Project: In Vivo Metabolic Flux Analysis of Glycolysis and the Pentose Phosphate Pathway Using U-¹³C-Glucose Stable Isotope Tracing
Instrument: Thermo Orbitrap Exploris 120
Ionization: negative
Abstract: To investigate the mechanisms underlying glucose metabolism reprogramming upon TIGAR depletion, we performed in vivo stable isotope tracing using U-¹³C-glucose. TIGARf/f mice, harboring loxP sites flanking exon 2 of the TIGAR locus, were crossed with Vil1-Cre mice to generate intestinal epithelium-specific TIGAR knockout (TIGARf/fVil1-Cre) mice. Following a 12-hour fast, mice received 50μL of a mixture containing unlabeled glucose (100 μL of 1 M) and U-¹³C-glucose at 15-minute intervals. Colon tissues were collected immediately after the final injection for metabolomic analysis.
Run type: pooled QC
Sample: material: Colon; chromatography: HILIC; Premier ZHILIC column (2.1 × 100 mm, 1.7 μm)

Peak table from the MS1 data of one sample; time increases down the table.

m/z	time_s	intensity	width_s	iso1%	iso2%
763.953	311	3.9e4	2	-	-
1015.114	312	2.9e5	2	-	-
572.231	312	2.8e5	6	36	-
980.175	312	2.7e5	2	39	-
1034.079	312	2.5e5	2	90	-
1014.118	312	2.2e5	3	-	-
487.147	312	2.0e5	4	22	-
1009.156	312	1.9e5	3	-	-
1027.119	312	1.8e5	3	-	-
404.006	312	1.7e5	6	-	-
958.197	312	1.7e5	2	36	-
840.320	312	1.0e5	3	38	-
942.222	312	7.3e4	2	-	-
391.092	312	7.0e4	2	-	-
503.085	312	6.2e4	2	-	-
486.151	312	4.7e4	4	-	-
644.128	312	4.1e4	2	-	-
600.263	312	9.8e4	5	-	-
712.351	312	7.0e4	6	50	-
819.289	312	5.5e4	3	-	-
920.246	312	4.1e4	2	-	-
630.112	312	3.7e4	2	-	-
392.113	312	3.1e4	3	-	-
574.156	312	3.3e5	4	26	-
1039.119	312	2.0e5	4	63	28
646.283	312	8.5e4	5	44	-
632.268	312	7.6e4	5	-	-
454.113	312	6.4e4	4	-	-
504.263	312	4.5e4	10	-	-
960.223	313	2.2e5	2	43	-
535.151	313	1.2e5	4	-	-
414.942	313	3.4e4	6	-	-
998.181	313	2.9e5	3	36	-
424.033	313	1.9e5	5	14	-
677.085	313	1.4e5	3	32	-
673.230	313	1.1e5	6	47	-
1004.185	313	1.1e5	4	55	-
618.252	313	7.1e4	4	-	-
542.114	313	6.7e4	3	-	-
638.080	313	5.8e4	4	-	-
643.088	313	4.7e4	12	-	-
409.000	313	4.6e4	4	-	-
668.057	313	3.6e4	6	-	-
406.021	314	3.0e5	4	15	-
1038.157	314	2.6e5	2	-	-
556.094	314	8.2e4	2	-	-
642.149	314	4.4e4	3	-	-
434.087	314	3.0e4	5	-	-
731.074	314	3.1e5	3	20	-
750.036	314	2.5e5	2	38	16
713.079	314	1.1e5	3	-	-
697.101	314	1.1e5	3	-	-
749.041	314	1.0e5	2	-	-
1044.165	314	1.0e5	3	-	-
572.124	314	6.5e4	3	-	-
1048.126	314	4.9e4	2	-	-
428.044	314	4.7e4	3	-	-
1021.155	314	4.2e4	2	-	-
401.975	314	3.4e4	3	-	-
651.142	315	3.6e5	3	22	-
461.996	315	3.0e5	3	-	-
418.001	315	2.9e5	3	24	-
443.986	315	2.5e5	3	12	-
428.060	315	2.0e5	3	22	-
732.039	315	1.5e5	3	54	-
668.193	315	1.3e5	3	-	-
523.958	315	1.2e5	3	34	-
748.013	315	9.5e4	2	-	-
731.039	315	7.9e4	2	-	-
766.976	315	7.1e4	3	-	-
765.976	315	6.7e4	2	-	-
767.975	315	5.9e4	2	-	-
466.014	315	5.8e4	3	-	-
500.950	315	5.6e4	3	-	-
682.127	315	5.4e4	2	-	-
919.304	315	5.2e4	4	-	-
394.146	315	5.1e4	3	-	-
772.016	315	4.1e4	3	-	-
499.952	315	3.2e4	2	-	-
484.976	315	7.5e4	2	-	-
579.933	315	4.9e4	2	-	-
450.040	315	4.2e4	2	-	-
502.010	315	4.2e4	3	-	-
810.242	315	3.4e4	2	-	-
1031.146	316	3.5e5	2	47	18
850.224	316	2.3e5	2	38	-
421.065	316	1.8e5	3	-	-
830.098	316	1.3e5	3	-	-
1047.121	316	1.1e5	3	-	-
695.186	316	8.6e4	2	-	-
991.165	316	3.4e5	3	39	22
728.151	316	2.9e5	3	30	-
1025.104	316	2.5e5	2	-	-
1007.139	316	1.6e5	2	38	-
443.125	316	1.5e5	3	17	-
887.116	316	1.2e5	3	-	-
876.309	316	9.6e4	4	48	-
485.081	316	8.8e4	2	-	-
865.030	316	8.8e4	2	-	-
846.073	316	7.9e4	4	-	-
